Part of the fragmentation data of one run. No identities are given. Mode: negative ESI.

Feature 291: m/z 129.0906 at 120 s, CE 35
59.0124 : 49
69.0330 : 14
85.0441 : 21
85.0644 : 999
85.0871 : 14
86.0678 : 26
87.0435 : 27
113.0592 : 21

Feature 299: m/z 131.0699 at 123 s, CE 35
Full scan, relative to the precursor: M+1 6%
62.9625 : 542
73.0281 : 974
75.0434 : 921
78.9573 : 629
80.9636 : 420
90.9699 : 999
97.0650 : 402
103.9186 : 768
115.9194 : 401

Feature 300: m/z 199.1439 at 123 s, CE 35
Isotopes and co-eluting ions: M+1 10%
58.9923 : 24
68.9943 : 31
119.0489 : 33
128.9953 : 117
135.0435 : 24
139.1115 : 18
146.9862 : 11
163.1229 : 10
181.0697 : 17
181.1332 : 999
182.1368 : 37
199.1437 : 33

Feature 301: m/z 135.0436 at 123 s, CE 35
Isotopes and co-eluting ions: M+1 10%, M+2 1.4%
75.0074 : 39
79.9556 : 82
90.9697 : 83
91.0539 : 84
94.9914 : 23
104.1133 : 26
107.0487 : 37
108.0206 : 30
109.9405 : 384
135.0436 : 999

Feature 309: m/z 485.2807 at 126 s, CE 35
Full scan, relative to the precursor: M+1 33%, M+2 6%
53.9185 : 10
53.9214 : 49
469.2479 : 7
485.2810 : 999

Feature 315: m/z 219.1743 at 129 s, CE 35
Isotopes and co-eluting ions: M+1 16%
219.0818 : 10
219.1307 : 11
219.1745 : 999
219.2086 : 9
219.2547 : 10

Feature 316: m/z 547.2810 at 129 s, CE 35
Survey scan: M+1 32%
53.9185 : 11
53.9214 : 49
485.2809 : 999

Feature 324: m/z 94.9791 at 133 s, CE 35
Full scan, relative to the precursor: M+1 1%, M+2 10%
76.9685 : 999
94.9790 : 738

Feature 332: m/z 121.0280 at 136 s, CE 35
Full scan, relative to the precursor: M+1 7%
67.9325 : 9
74.9686 : 11
93.0330 : 66
108.0204 : 21
121.0280 : 999

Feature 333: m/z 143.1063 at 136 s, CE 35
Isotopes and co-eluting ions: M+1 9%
59.0125 : 17
63.9296 : 14
74.0234 : 22
99.0434 : 56
99.0796 : 24
99.9242 : 92
137.8825 : 15
143.1062 : 999

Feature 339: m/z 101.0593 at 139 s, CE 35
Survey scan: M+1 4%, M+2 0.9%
57.0331 : 999
59.0123 : 99
59.0236 : 33
59.0488 : 245
60.0076 : 113
60.9393 : 11
73.0740 : 11

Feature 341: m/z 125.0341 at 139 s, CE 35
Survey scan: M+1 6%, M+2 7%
51.0762 : 60
56.9790 : 165
62.9105 : 88
70.0527 : 71
79.9928 : 84
83.9898 : 609
125.0340 : 999

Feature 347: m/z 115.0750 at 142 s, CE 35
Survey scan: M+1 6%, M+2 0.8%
50.9401 : 8
58.0282 : 14
59.0122 : 14
68.9941 : 22
71.0123 : 310
71.0486 : 20
95.0645 : 10
115.0750 : 999

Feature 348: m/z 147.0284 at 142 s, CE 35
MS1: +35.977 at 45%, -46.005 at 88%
50.9533 : 265
65.9092 : 308
85.0281 : 428
87.0073 : 779
117.9901 : 257
147.0283 : 999

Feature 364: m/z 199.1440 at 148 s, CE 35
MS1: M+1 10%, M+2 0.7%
58.0283 : 11
58.9924 : 126
68.9943 : 136
128.9953 : 524
129.9990 : 18
130.9914 : 11
135.0439 : 27
139.1117 : 11
146.9861 : 83
163.1230 : 12
181.1077 : 15
181.1333 : 999
181.1652 : 11
181.1981 : 10
182.1363 : 35
199.1438 : 24

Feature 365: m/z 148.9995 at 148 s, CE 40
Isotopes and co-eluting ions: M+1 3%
62.9625 : 9
78.9369 : 9
78.9575 : 841
96.9680 : 34
148.9995 : 999

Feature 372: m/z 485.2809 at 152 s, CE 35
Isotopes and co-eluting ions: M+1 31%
53.9185 : 11
53.9214 : 48
242.9823 : 9
485.2808 : 999

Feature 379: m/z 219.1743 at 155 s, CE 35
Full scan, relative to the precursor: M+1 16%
219.0962 : 9
219.1319 : 8
219.1395 : 9
219.1745 : 999
219.2647 : 13

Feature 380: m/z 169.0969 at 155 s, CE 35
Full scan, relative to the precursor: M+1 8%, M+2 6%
61.0910 : 26
71.0122 : 76
81.9517 : 31
104.8467 : 22
125.0957 : 70
142.1217 : 47
169.0968 : 999

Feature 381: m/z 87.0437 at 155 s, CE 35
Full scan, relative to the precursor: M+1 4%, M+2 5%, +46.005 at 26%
78.2955 : 19
87.0437 : 999

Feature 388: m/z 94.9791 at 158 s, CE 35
76.9685 : 999
94.9791 : 693

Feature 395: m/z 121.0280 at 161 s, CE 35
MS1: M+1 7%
56.0517 : 12
77.0379 : 16
93.0331 : 59
121.0280 : 999

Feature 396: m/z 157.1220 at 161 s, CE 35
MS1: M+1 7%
61.9458 : 20
69.0555 : 20
74.0235 : 52
90.9700 : 143
113.0591 : 126
114.0545 : 27
116.0704 : 163
157.1220 : 999

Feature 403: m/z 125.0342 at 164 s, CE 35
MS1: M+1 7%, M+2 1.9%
56.9791 : 30
83.9897 : 96
103.0472 : 24
125.0341 : 999

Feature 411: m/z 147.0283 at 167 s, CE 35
52.0801 : 247
59.0123 : 357
71.0486 : 233
74.0823 : 232
85.0279 : 297
87.0075 : 528
88.1057 : 292
147.0278 : 999

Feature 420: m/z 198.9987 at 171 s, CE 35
57.9742 : 54
58.9924 : 210
68.9943 : 268
108.9893 : 11
128.9567 : 16
128.9954 : 999
129.0378 : 10
130.9911 : 15
146.9862 : 132
166.9904 : 34
180.9426 : 27
181.1334 : 301

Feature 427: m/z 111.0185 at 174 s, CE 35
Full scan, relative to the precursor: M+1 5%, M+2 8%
55.0177 : 28
83.0125 : 96
96.0812 : 29
111.0185 : 999

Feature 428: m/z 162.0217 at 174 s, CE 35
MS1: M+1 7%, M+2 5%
58.9502 : 87
66.4165 : 108
84.0440 : 999
96.9646 : 136
99.5302 : 78
120.4275 : 109
134.7869 : 90
159.7166 : 90

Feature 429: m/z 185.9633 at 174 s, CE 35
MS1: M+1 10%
56.9911 : 58
87.0441 : 302
101.9229 : 74
114.9571 : 126
115.9606 : 239
125.0956 : 999
137.9402 : 73
140.0532 : 70

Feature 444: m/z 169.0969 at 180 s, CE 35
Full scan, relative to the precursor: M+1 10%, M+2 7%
50.8976 : 23
71.0122 : 83
96.9583 : 35
125.0957 : 75
128.0024 : 28
150.9872 : 123
152.9199 : 29
169.0969 : 999

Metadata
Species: Mus musculus
Mass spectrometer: Thermo Q Exactive Orbitrap
Study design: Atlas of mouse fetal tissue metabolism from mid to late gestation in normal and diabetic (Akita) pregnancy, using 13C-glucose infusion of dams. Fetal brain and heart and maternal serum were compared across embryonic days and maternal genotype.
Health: diabetic pregnancy (hyperglycemic)
Genotype: Akita diabetic dam
Treatment: 13C-glucose infusion of dam for 3 hours
Time: embryonic day 18
Material: fetal brain
Dataset: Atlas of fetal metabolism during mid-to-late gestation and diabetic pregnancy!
